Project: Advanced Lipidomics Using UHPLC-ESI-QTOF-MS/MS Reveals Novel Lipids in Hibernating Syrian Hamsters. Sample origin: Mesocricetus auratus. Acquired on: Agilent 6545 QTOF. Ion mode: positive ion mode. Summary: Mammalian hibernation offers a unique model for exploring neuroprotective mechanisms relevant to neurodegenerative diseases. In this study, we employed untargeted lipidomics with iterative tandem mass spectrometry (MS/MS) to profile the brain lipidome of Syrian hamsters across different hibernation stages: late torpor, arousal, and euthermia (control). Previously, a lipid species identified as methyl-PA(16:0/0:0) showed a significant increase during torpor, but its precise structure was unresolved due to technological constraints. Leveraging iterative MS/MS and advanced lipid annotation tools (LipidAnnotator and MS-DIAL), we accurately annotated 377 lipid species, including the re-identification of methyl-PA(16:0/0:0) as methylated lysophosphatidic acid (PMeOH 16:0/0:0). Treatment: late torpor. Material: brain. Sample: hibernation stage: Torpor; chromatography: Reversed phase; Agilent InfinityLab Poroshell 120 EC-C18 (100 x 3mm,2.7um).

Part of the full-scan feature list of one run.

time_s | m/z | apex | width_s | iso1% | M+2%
370 | 457.320 | 1.0e3 | 9 | - | -
370 | 821.533 | 8.8e2 | 8 | 66 | -
370 | 1011.514 | 8.5e2 | 7 | - | -
370 | 400.348 | 6.2e2 | 38 | - | -
370 | 901.554 | 5.7e2 | 5 | 148 | -
371 | 704.522 | 1.8e3 | 14 | 49 | -
371 | 409.321 | 1.6e3 | 8 | - | -
371 | 443.305 | 1.3e3 | 11 | - | -
371 | 936.622 | 1.1e3 | 5 | - | -
371 | 900.550 | 1.1e3 | 7 | 116 | -
371 | 843.514 | 1.1e3 | 7 | 57 | -
371 | 994.864 | 6.9e2 | 5 | 67 | -
372 | 1568.863 | 4.2e3 | 6 | 82 | 41
372 | 1546.881 | 4.2e3 | 6 | 86 | 37
372 | 606.459 | 1.8e3 | 22 | - | -
372 | 395.305 | 1.6e3 | 9 | - | -
372 | 493.435 | 1.5e3 | 5 | - | -
372 | 901.393 | 1.1e3 | 6 | 75 | -
372 | 423.336 | 1.1e3 | 10 | - | -
372 | 1590.845 | 1.0e3 | 7 | 80 | 53
372 | 1181.750 | 9.2e2 | 6 | 73 | -
372 | 889.900 | 8.7e2 | 6 | - | -
372 | 928.505 | 8.1e2 | 13 | - | -
372 | 806.918 | 7.4e2 | 7 | 80 | -
372 | 366.139 | 7.3e2 | 6 | - | -
372 | 950.488 | 6.3e2 | 9 | 93 | -
372 | 414.372 | 6.2e2 | 60 | - | -
373 | 575.503 | 2.7e3 | 9 | 41 | -
373 | 906.524 | 1.5e3 | 11 | - | -
373 | 852.475 | 1.2e3 | 14 | 62 | -
373 | 456.285 | 9.7e2 | 114 | - | -
373 | 829.570 | 9.6e2 | 5 | - | -
373 | 741.196 | 7.5e2 | 4 | - | -
373 | 769.499 | 7.1e2 | 7 | - | -
373 | 457.289 | 5.9e2 | 34 | - | -
374 | 884.543 | 4.6e3 | 13 | - | -
374 | 793.499 | 2.9e3 | 7 | 50 | 19
374 | 771.516 | 2.8e3 | 6 | 43 | -
374 | 788.543 | 2.7e3 | 6 | 47 | -
374 | 830.494 | 2.2e3 | 13 | 57 | 21
374 | 815.480 | 1.7e3 | 6 | 44 | -
374 | 479.405 | 7.3e2 | 64 | - | -
374 | 345.232 | 5.7e2 | 95 | - | -
375 | 874.458 | 7.2e2 | 18 | - | -
376 | 202.217 | 7.2e2 | 86 | - | -
378 | 890.232 | 1.9e3 | 6 | 75 | 41
378 | 889.232 | 1.8e3 | 7 | - | -
378 | 149.100 | 5.7e2 | 58 | - | -
379 | 858.505 | 4.5e3 | 6 | 59 | 17
379 | 880.487 | 2.3e3 | 7 | 56 | -
379 | 228.194 | 6.5e2 | 104 | - | -
379 | 826.534 | 5.7e2 | 6 | - | -
380 | 564.429 | 2.6e3 | 23 | 33 | 28
380 | 878.490 | 1.7e3 | 14 | 51 | -
380 | 569.383 | 1.1e3 | 21 | 37 | -
380 | 607.459 | 6.2e2 | 25 | - | -
381 | 605.455 | 4.3e3 | 22 | - | -
381 | 856.509 | 3.2e3 | 16 | 44 | -
381 | 234.185 | 8.6e2 | 83 | - | -
381 | 734.496 | 7.7e2 | 19 | - | -
381 | 754.536 | 7.2e2 | 7 | - | -
381 | 755.540 | 6.3e2 | 6 | - | -
382 | 625.519 | 5.4e3 | 8 | 57 | -
382 | 814.559 | 2.7e3 | 7 | 58 | -
382 | 819.514 | 2.5e3 | 7 | 52 | -
382 | 797.533 | 2.1e3 | 7 | 42 | -
382 | 900.472 | 1.1e3 | 16 | 74 | -
383 | 744.597 | 5.9e3 | 6 | 52 | 12
383 | 726.587 | 4.7e3 | 6 | 50 | 15
383 | 766.580 | 3.9e3 | 6 | 40 | 14
383 | 494.566 | 3.1e3 | 24 | 37 | -
383 | 868.518 | 2.0e3 | 7 | 60 | 21
383 | 912.622 | 1.3e3 | 5 | 61 | -
383 | 841.496 | 1.2e3 | 7 | 55 | -
383 | 876.550 | 1.2e3 | 7 | 61 | -
383 | 950.516 | 7.4e2 | 6 | - | -
384 | 699.551 | 7.8e2 | 35 | - | -
384 | 178.131 | 6.2e2 | 6 | - | -
385 | 982.476 | 5.7e2 | 12 | - | -
386 | 784.511 | 5.0e3 | 15 | 50 | -
386 | 828.476 | 9.2e2 | 15 | - | -
386 | 743.567 | 7.0e2 | 7 | - | -
386 | 723.511 | 5.6e2 | 30 | - | -
387 | 721.585 | 3.7e3 | 6 | 40 | -
387 | 806.493 | 1.3e3 | 17 | 59 | -
387 | 252.123 | 6.2e2 | 61 | - | -
387 | 144.927 | 5.6e2 | 97 | - | -
388 | 762.507 | 5.5e3 | 7 | 41 | 13
388 | 760.200 | 4.8e3 | 8 | - | -
388 | 761.201 | 4.0e3 | 7 | 78 | 36
388 | 801.226 | 1.8e3 | 7 | 66 | 64
389 | 760.512 | 1.4e3 | 18 | 50 | -
389 | 752.521 | 8.7e2 | 12 | 63 | -
389 | 400.343 | 7.5e2 | 21 | - | -
389 | 850.458 | 5.7e2 | 17 | - | -
390 | 601.518 | 2.6e3 | 8 | 46 | -
390 | 795.514 | 9.0e2 | 7 | 44 | -
390 | 790.559 | 9.0e2 | 8 | - | -
391 | 955.490 | 8.6e2 | 8 | 93 | -
391 | 629.503 | 5.9e2 | 118 | - | -
